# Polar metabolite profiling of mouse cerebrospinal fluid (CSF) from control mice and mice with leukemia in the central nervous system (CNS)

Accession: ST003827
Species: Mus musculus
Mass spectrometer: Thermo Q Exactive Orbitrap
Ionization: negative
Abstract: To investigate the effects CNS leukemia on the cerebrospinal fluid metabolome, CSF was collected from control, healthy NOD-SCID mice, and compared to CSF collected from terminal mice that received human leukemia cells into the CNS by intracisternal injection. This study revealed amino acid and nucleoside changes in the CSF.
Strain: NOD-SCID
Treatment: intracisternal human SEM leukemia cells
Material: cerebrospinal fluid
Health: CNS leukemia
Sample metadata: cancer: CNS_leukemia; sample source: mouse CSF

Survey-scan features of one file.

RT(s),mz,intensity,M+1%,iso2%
490,170.994,1.3e6,-,-
490,105.008,8.9e5,-,-
490,447.993,7.4e5,-,-
490,231.032,6.6e5,-,-
492,353.054,3.4e6,-,-
492,290.057,1.7e6,-,-
492,247.063,1.2e6,-,-
492,83.762,9.5e5,-,-
492,187.042,7.1e5,-,-
492,266.999,6.4e5,-,-
492,543.048,5.8e5,-,-
492,413.020,5.1e5,-,-
493,350.976,4.6e6,-,-
493,364.992,4.5e6,-,-
493,276.988,2.4e6,-,-
493,260.993,1.6e6,-,-
493,426.938,1.4e6,-,-
493,370.017,1.4e6,-,-
493,558.999,1.2e6,-,-
493,507.081,1.2e6,-,-
493,586.993,7.8e5,-,-
493,332.032,6.7e5,-,-
493,689.027,6.2e5,-,-
493,371.019,5.9e5,-,-
493,477.070,4.9e5,-,-
493,366.986,4.3e5,-,-
493,163.031,2.2e6,-,-
493,131.035,1.7e6,-,-
493,376.051,1.4e6,-,-
493,98.025,8.4e5,-,-
493,334.064,5.4e5,-,-
493,104.035,5.2e5,-,-
493,102.028,4.5e5,-,-
493,235.066,4.2e5,-,-
493,276.073,4.1e5,-,-
495,446.991,2.9e6,-,-
495,372.079,1.1e6,-,-
495,352.057,7.8e5,-,-
495,334.026,7.4e5,-,-
495,163.013,6.6e5,-,-
